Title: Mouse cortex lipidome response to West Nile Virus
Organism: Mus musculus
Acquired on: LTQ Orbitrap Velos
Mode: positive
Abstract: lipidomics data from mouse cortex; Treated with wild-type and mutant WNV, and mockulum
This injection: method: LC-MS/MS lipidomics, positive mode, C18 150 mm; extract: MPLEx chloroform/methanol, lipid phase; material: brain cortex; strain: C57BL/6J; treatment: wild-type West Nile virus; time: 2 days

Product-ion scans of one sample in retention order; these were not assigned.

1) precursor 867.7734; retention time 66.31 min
main peaks [>20%] | 687.7158	705.8347
other peaks [<20%] | 675.8535	686.6573	688.8265	689.7513	704.7668	762.7897	769.7097	809.7571	822.7997	849.1357	849.9464	850.9385

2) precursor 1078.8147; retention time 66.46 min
main peaks [>20%] | 983.2780	1020.3708	1060.0631	1061.2006

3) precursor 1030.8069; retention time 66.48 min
main peaks [>20%] | 406.0550	523.4719	717.4329	772.6792	842.0226	866.2677	868.9668	898.1077	907.7858	961.5325	974.0254	985.1892	1013.2468
other peaks [<20%] | 1007.3138

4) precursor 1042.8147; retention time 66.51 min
main peaks [>20%] | 560.5758	658.5521
other peaks [<20%] | 91.0541	93.0697	95.0854	307.2990	310.3098	385.2730	392.2917	542.5647	578.5862	640.5410

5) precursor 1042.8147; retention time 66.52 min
main peaks [>20%] | 658.7346	1024.9236
other peaks [<20%] | 560.7942	578.8249	635.8151	720.5588	735.6344	898.9130	983.2688	984.8020	1001.0786	1006.9410

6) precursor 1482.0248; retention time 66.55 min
main peaks [>20%] | 602.5642	603.6040	604.6467	875.6974	876.4924	877.5922	878.5160	879.6555	880.6920	881.6821
other peaks [<20%] | 575.5151	601.5662	605.5450	629.7056

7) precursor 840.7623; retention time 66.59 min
main peaks [>20%] | 822.7803	840.7571
other peaks [<20%] | 184.1330	465.3572	578.1967	653.5371	654.7345	655.6288	689.0079	698.6763	800.1974	808.7958	813.2405	815.3029

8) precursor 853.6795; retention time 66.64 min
main peaks [>20%] | 263.2973	479.7011	501.5249	551.6965	558.6909	569.9159	578.5049	597.4805	681.8508	743.7728	793.4462	835.8870	837.1549	844.6945

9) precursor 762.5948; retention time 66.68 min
main peaks [>20%] | 184.0010
other peaks [<20%] | 185.0039	186.1272

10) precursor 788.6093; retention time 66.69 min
main peaks [>20%] | 184.0644
other peaks [<20%] | 262.2765	392.2972	448.1499	524.3778	603.6816	647.7772	770.7385

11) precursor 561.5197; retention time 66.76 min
main peaks [>20%] | 137.1027	163.1174	261.2688	279.3225	309.0228	367.3980	453.5347	459.5113	517.4597	533.6647	543.4725	544.3641

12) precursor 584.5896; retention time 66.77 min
main peaks [>20%] | 469.4055	502.1924	548.7389	567.4202	568.6191
other peaks [<20%] | 165.0825	206.0919	431.3197	445.3636	454.4505	457.4607	485.2665	541.8853	581.3782

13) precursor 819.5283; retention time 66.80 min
main peaks [>20%] | 171.1755	297.0892	352.1689	437.3624	507.6836	567.2220	603.5878	653.5376	663.9576	670.7706	762.9896	788.4856	791.7112	802.7316

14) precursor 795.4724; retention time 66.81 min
main peaks [>20%] | 264.3038	265.3039	615.7346	777.7893
other peaks [<20%] | 223.8299	331.1691	455.3842	603.5576	611.5264	614.7836	633.8876	736.5480	753.1586	763.8693

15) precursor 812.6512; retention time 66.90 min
main peaks [>20%] | 184.0340	605.5026	627.6714	630.8103	631.6936	632.6976	650.5962	725.6814	753.7319	769.5327	795.6725
other peaks [<20%] | 531.5800	775.2893	794.7782

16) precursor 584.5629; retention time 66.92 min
main peaks [>20%] | 171.1375	451.4495
other peaks [<20%] | 95.0854	99.0796	117.0907	185.1529	199.1692	283.2625	397.4042	437.4356	465.4665

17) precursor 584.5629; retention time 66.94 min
main peaks [>20%] | 136.0832	296.0793	298.2321	328.0964	443.3050	472.3163	475.4552	500.8078	539.5425	548.7274	554.3340	565.5936	566.6252	567.7290

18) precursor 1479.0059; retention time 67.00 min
main peaks [>20%] | 274.9688	603.5293	604.5355
other peaks [<20%] | 95.0856	109.1012	256.9586	265.2523	275.9727	601.5156	602.5204	605.5375	1268.2336	1297.6937	1403.3523

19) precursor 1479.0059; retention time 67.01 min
main peaks [>20%] | 601.5194	602.5314	603.5360	604.5420	875.5293	876.5315	877.5024	878.4888	879.5463
other peaks [<20%] | 605.6054	852.5870	859.5804	902.5989	903.6049

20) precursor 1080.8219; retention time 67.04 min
main peaks [>20%] | 184.0730
other peaks [<20%] | 98.9841	124.9996	185.0767	186.0775

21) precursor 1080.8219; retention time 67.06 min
main peaks [>20%] | 220.0750	535.5223	542.5969	580.3190	586.6224	635.4565	673.6792	796.6042	841.6036	842.5990	897.9631	993.2598	1021.7832	1062.5813

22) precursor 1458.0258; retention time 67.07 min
main peaks [>20%] | 804.8906	830.6547	834.8872	847.2057	851.6704	853.7643	857.7034	877.6460	879.2662	879.9357	880.8700	1325.1511	1369.4188	1439.4128

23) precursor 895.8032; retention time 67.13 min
main peaks [>20%] | 498.4856	567.5939	609.5790	621.6260	655.6661	809.4279	836.8527	837.7352	850.1112	873.8014	877.1698	877.8761	878.6527	879.7289

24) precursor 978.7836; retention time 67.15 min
main peaks [>20%] | 323.2748	574.8411	588.7409	712.4152	901.9148	922.5470	923.6045	942.9093	952.0410	961.0894	961.8954
other peaks [<20%] | 592.5366	599.5316	917.8934

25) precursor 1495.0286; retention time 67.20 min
main peaks [>20%] | 575.6763	734.4750	867.6650	871.6383	875.6276	878.5688	891.4462	892.5677	893.6105	894.7021	895.5469	897.5176	898.4280	917.4788

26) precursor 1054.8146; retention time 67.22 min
main peaks [>20%] | 632.4293	726.1948	944.9069	966.7213	968.8992	1000.8754	1012.6903	1016.3636	1019.4244	1022.3740	1037.1567	1038.6366	1045.1218
other peaks [<20%] | 544.5946

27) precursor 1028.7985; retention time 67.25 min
main peaks [>20%] | 968.8679	969.8878	1011.0496
other peaks [<20%] | 572.4818	618.5022	670.5765	801.5679	837.1907	845.7283	968.0872	971.0300	997.9667	999.0604	1011.9395

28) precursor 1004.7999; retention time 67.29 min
main peaks [>20%] | 478.4191	504.4494	740.7759	748.6101	766.6377	769.4663	863.8922	878.7843	896.7217	923.0814	943.0580	944.8201	985.9551	987.4615

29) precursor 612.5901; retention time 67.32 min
main peaks [>20%] | 264.2698	357.1490	530.5090	594.6940	595.6010	596.6989	612.5881
other peaks [<20%] | 206.1686	325.3647	355.1784	356.0621	358.1833	552.4800	556.4584

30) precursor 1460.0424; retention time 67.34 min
main peaks [>20%] | 537.6339	599.5947	729.3857	782.4850	835.6923	837.5812	853.3857	898.6002	1085.8633	1176.8191	1205.7974	1399.5907	1401.4814	1441.3137

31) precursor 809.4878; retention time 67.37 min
main peaks [>20%] | 417.4794	435.4585	792.5669
other peaks [<20%] | 184.0248	185.1251	305.1570	309.2833	340.0168	629.7614	711.5570	750.6083	791.8953

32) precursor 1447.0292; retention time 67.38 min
main peaks [>20%] | 575.5967	576.5850	625.5870	750.5197	822.4822	825.4657	849.5170	850.6616	853.3639	871.4855	872.5392	899.4740	1359.1027	1429.0284

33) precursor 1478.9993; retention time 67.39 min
main peaks [>20%] | 274.9687
other peaks [<20%] | 95.0855	109.1010	121.1010	135.1172	176.9922	256.9578	265.2515	275.9720	577.5173	601.5181	602.5203	603.5337	604.5360

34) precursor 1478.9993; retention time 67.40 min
main peaks [>20%] | 601.5283	603.5569	875.4867	876.4918	877.5281	878.5981
other peaks [<20%] | 577.5468	602.5347	604.5690	851.5133	852.5352	857.4396	901.5034	902.5868

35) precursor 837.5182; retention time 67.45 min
main peaks [>20%] | 184.0653	653.5762	658.8869	711.4775	740.5730	779.2129	795.6422	819.8890	821.0505
other peaks [<20%] | 207.9413	265.2516	273.3408	528.7670	753.8153

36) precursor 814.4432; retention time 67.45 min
main peaks [>20%] | 164.0083	184.0730	673.5161	814.4448
other peaks [<20%] | 120.9648	187.8762	260.9532	278.9716	345.0281	500.1270	642.7835	651.5303	740.2790	771.4786

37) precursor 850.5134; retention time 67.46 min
main peaks [>20%] | 274.8866	576.5880	608.7711	668.6063	817.1127	818.2898	828.5461
other peaks [<20%] | 212.1437	338.1541	667.5388	770.5796

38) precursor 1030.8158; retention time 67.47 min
main peaks [>20%] | 344.4107	748.9443	766.7048	969.9502	970.8174	971.8030	991.3380	1011.9083	1012.8979
other peaks [<20%] | 522.4164	731.6902	846.6831	957.0748	1013.9507

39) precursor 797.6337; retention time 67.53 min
main peaks [>20%] | 197.0806	198.0839	797.6340
other peaks [<20%] | 95.0854	109.1010	121.1010	123.1167	135.1166	149.1324	199.0860	203.1794	237.1123	765.6075	766.6152

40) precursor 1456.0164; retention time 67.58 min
main peaks [>20%] | 274.9687	578.5192
other peaks [<20%] | 256.9585	275.9722	372.9348	455.3926	555.3778	577.5237	579.5286	603.5279	604.5334	605.5323	1259.8134	1298.4502

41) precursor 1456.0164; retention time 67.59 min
main peaks [>20%] | 577.5117	578.5867	604.5767	851.6923	852.5392	853.5592	877.6138	878.5637	879.5312
other peaks [<20%] | 579.6354	603.6517	605.5382	850.5485	1438.1055

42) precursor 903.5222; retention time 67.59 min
main peaks [>20%] | 246.0369	903.5254
other peaks [<20%] | 177.9743	184.0729	244.0373	245.0426	249.1116	314.0992	356.0168	358.0158	381.1520	382.1617	426.0786	463.1230

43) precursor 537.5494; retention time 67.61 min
main peaks [>20%] | 168.9979	226.1474	253.1272	270.1036	293.3041	300.1309	409.6844	413.2733	439.1818	465.4556	466.2105	483.5566	514.2112	519.5317

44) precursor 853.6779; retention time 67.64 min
main peaks [>20%] | 508.6588	513.3727	515.7778	567.8892	569.4996	620.4219	649.5685	664.6172	728.8986	791.6617	794.7561	809.6525	834.7908	837.7308

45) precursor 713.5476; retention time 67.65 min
main peaks [>20%] | 197.0475	681.5171	695.6190
other peaks [<20%] | 237.0853	439.4493	503.4897	517.6272	529.4934	552.6541	577.4782	589.6525	631.6509	694.7920	696.6738

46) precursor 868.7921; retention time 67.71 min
main peaks [>20%] | 364.2555	396.3025	425.5135	556.3434	686.5143	689.3910	714.8026	727.3270	736.7227	808.9227	810.5543	835.9060	841.5912	851.0450

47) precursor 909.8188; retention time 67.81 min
main peaks [>20%] | 489.5585	571.6207	603.6295	658.3003	661.4235	736.8329	821.7281	825.8528	850.0612	865.2618	878.9097	881.0066	892.0535	892.9382

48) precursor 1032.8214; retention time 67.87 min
main peaks [>20%] | 306.0933	399.3414	470.4815	612.2225	614.6561	616.4541	906.3962	974.2849	976.5409	991.0674	1003.3845	1014.0433	1014.9890	1016.8712

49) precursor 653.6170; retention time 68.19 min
main peaks [>20%] | 341.4000	653.6082
other peaks [<20%] | 171.1085	201.1344	203.1369	207.1809	215.1849	241.2726	267.2939	342.3929	367.4440	369.3137	635.5728	636.5101

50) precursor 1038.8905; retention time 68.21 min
main peaks [>20%] | 313.2923	339.3195	577.5660	897.9668	976.0693	977.0522	979.8983	1020.8550	1021.9227
other peaks [<20%] | 427.2768	593.5548	595.5916	603.7545	1003.9060

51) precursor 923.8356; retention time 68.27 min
main peaks [>20%] | 649.5596	650.6393	905.9838
other peaks [<20%] | 274.9011	565.7567	603.7556	627.7470	637.7023	641.1532	803.0999	865.6500	894.3248	896.5229	906.7823

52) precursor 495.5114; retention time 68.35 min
main peaks [>20%] | 257.2593	327.3981	341.4196	355.4268	369.4100	383.4334	397.4410	439.2489	475.5756
other peaks [<20%] | 191.1768	229.2498	243.2977	285.3156	440.2109

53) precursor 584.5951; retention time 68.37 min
main peaks [>20%] | 225.1420	422.2223	479.3431	524.5544	566.6066	567.4440
other peaks [<20%] | 125.1369	204.1278	209.1978	406.3661	421.4312	500.4715	539.4603	557.7791

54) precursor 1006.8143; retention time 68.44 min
main peaks [>20%] | 606.7609	696.9454	951.0239	961.8920	988.1250	988.9973	989.8579
other peaks [<20%] | 496.4520	605.7808	615.6891	768.6476	943.6844	951.7231	978.9346

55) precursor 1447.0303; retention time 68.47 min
main peaks [>20%] | 575.7732	576.7062	849.4827	850.5707	853.4048	871.4758	872.4680	897.6412	898.5808	1387.0936	1401.6849	1428.5808	1429.4839
other peaks [<20%] | 795.6736

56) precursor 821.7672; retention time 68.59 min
main peaks [>20%] | 100.1120	120.1227	184.0733	224.7516	226.0650	346.9005	350.9809	432.9876	489.0393	493.4767	643.1528	678.1082	719.8388	785.6885

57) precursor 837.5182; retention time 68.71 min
main peaks [>20%] | 446.4960	463.5166	464.5278	821.4840
other peaks [<20%] | 340.0717	341.1385	445.4825	653.6829	740.4989	761.5043	791.6628	820.5001

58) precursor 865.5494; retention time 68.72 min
main peaks [>20%] | 375.3334	507.6117	603.3148	624.5363	703.6208	766.8396	792.6296	794.6216	815.8773	833.2155	846.9685	847.8510	849.0826
other peaks [<20%] | 479.7724

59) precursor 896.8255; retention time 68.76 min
main peaks [>20%] | 569.6267	593.4838	601.7129	615.6395	754.8038	811.7194	837.3512	876.4258	877.8367	878.7751
other peaks [<20%] | 641.5502	669.6029	813.1005	838.8983

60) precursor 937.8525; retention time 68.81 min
main peaks [>20%] | 937.8596
other peaks [<20%] | 311.1501	475.1086	597.6849	628.6938	684.3807	685.2578	709.6228	798.0240	824.6251	840.1611	893.7275	911.3624	920.0170

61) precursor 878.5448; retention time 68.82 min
main peaks [>20%] | 604.7221
other peaks [<20%] | 279.1069	552.8200	591.8425	595.5237	612.3805	708.3503	755.4335	806.8530	823.6599	835.8362	843.9374	851.2972	859.9258

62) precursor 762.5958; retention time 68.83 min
main peaks [>20%] | 183.9945
other peaks [<20%] | 184.9864	186.0626	621.6588	719.5709	744.8839

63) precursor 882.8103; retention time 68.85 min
main peaks [>20%] | 544.4800	697.5555	760.0355	790.5496	795.6868	800.7880	837.9351	840.9689	854.1320	864.3431	864.9906	865.9688	866.6335	874.6349

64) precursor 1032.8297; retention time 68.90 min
main peaks [>20%] | 264.2813	265.2323	504.4161	586.7380	587.7253	612.6901	613.6191	614.6011	615.7361	631.7245	768.5903	972.8392
other peaks [<20%] | 630.6439	999.8046

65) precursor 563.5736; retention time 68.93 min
main peaks [>20%] | 509.5768
other peaks [<20%] | 209.1228	490.4865	491.5740	510.5516

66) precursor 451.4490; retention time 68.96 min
main peaks [>20%] | 397.3856
other peaks [<20%] | 121.1112	123.1476	165.0209	195.1078	227.2190	251.2101	283.2293	377.3251	379.3868	395.1963	398.3777	433.3279	434.3914

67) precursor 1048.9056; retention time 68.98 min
main peaks [>20%] | 264.2844	401.2770	429.3907	602.6160	620.6979	630.7021	648.6145	1048.9102
other peaks [<20%] | 267.2577	383.3142	411.3373	618.6738	622.6387	1030.8584

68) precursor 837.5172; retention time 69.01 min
main peaks [>20%] | 445.5076	463.4504	652.5280
other peaks [<20%] | 339.9196	653.4973	739.6886	778.6014	819.8627	820.5780

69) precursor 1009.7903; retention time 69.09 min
main peaks [>20%] | 948.7671	964.4377	971.0392	991.0325	991.9865
other peaks [<20%] | 437.1055	607.8002	705.6555	706.3052	707.5349	731.6061	779.6805	920.8802	995.6201

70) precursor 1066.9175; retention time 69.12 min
main peaks [>20%] | 1004.0077	1049.1023
other peaks [<20%] | 479.7128	629.0429	881.4137	883.9076	983.9436	992.1766	1005.1895	1007.1549	1007.7672	1023.0558	1024.9978	1049.9058

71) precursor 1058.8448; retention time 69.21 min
main peaks [>20%] | 729.4430	730.4423	802.5133
other peaks [<20%] | 435.1769	504.5305	524.4807	614.7024	651.5297	794.6316	801.5208	820.6547	998.8331	999.8727	1041.0480

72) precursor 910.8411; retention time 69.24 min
main peaks [>20%] | 272.9836	572.2887	626.4646	649.4983	650.6826	728.5245	812.6901	893.1835	894.0398
other peaks [<20%] | 283.0015	657.5375	707.7515	723.5732	852.3529

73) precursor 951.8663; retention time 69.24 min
main peaks [>20%] | 95.0856	119.0851	137.9628	245.8053	311.2373	313.2747	335.3277	431.9773	572.0020	610.5828	623.4879	695.5074	888.1434	945.0823

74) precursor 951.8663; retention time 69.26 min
main peaks [>20%] | 951.8525
other peaks [<20%] | 621.4240	622.6923	623.5955	625.5734	645.5961	646.5116	647.5148	695.5441	892.0150	906.3759	907.7262	933.5752	934.4224

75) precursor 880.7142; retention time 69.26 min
main peaks [>20%] | 793.4728
other peaks [<20%] | 95.0834	109.1022	121.1020	184.0723	185.0642	197.0799	239.2994	257.9485	278.9407	357.1075	509.1992	631.2215	794.4880

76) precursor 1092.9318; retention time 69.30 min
main peaks [>20%] | 283.2747	549.5302	763.6597	847.8687	917.9067	950.9449	1005.2399	1029.2725	1033.1328	1034.1083	1037.1024	1057.0471	1075.0751	1075.7230

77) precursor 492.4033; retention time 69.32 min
main peaks [>20%] | 122.9508	304.3024	307.2126	421.2043	447.2814	451.2369	463.4101

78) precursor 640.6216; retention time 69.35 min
main peaks [>20%] | 622.7523	640.6176
other peaks [<20%] | 307.3511	538.5118	553.6615	564.4516	566.1122	594.1382	604.6147	623.4835

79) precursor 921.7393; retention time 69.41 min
main peaks [>20%] | 575.5728	576.6172	904.9768
other peaks [<20%] | 311.2458	479.4695	480.4989	600.6996	601.5922	602.6104	621.7498	649.5677	650.6405	886.8406	904.3116

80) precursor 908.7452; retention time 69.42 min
main peaks [>20%] | 626.5762	656.2504	733.4386	792.9834	834.1105	878.6101	890.7833	891.6293
other peaks [<20%] | 355.0433	451.3895	489.5339	587.7307	628.5177	678.5682

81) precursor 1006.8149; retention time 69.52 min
main peaks [>20%] | 537.5565	734.1328	735.6011	736.3170	861.2267	893.8992	917.9846	948.0370	949.0583	961.7192	970.0084	975.0339	988.0181	989.1659

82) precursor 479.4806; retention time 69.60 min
main peaks [>20%] | 425.4063
other peaks [<20%] | 177.1212	307.3734	387.4411	389.4572	405.4066	407.4812	426.4912

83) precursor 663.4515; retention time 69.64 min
main peaks [>20%] | 439.2031	495.2652
other peaks [<20%] | 383.1401	551.3280

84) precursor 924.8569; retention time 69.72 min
main peaks [>20%] | 597.5134	621.5246	622.5139	669.5088	670.4650
other peaks [<20%] | 351.2867	598.5399	599.5271	645.4856	646.5414	647.6329	906.8969	907.9783	908.8044

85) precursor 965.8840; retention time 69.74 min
main peaks [>20%] | 292.1973	347.2151	637.7565	656.5031	853.0349	879.3795	893.7811	903.0405	904.1443	937.1013	947.9646
other peaks [<20%] | 527.5863	877.0046	949.2435

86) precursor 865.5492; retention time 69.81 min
main peaks [>20%] | 473.4846	491.5253
other peaks [<20%] | 183.8727	291.2851	293.3227	339.9933	375.2576	391.3782	823.3240	827.9263	829.5940	848.4474

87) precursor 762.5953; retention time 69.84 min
main peaks [>20%] | 184.0054
other peaks [<20%] | 184.9696	621.6016	719.4619	744.8768

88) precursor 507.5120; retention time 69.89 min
main peaks [>20%] | 433.4691	453.5289	507.5088
other peaks [<20%] | 111.1471	167.1596	195.1116	251.2758	255.2555	265.2037	349.3669	415.4824	417.4403	435.5283	489.5320

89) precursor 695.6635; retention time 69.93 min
main peaks [>20%] | 639.4962	647.5630	650.5919	677.7316	678.6512	679.5690
other peaks [<20%] | 417.3015	481.3649	496.2100	571.6838	619.7300	632.7838	635.3137	660.6581

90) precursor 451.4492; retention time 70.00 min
main peaks [>20%] | 377.4375	397.3842	451.4455
other peaks [<20%] | 213.1245	359.3676	379.4402	398.4054	433.3594	434.3782

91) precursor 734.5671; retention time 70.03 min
main peaks [>20%] | 184.0347
other peaks [<20%] | 185.0324	496.4384	716.0864	717.0435	718.3101
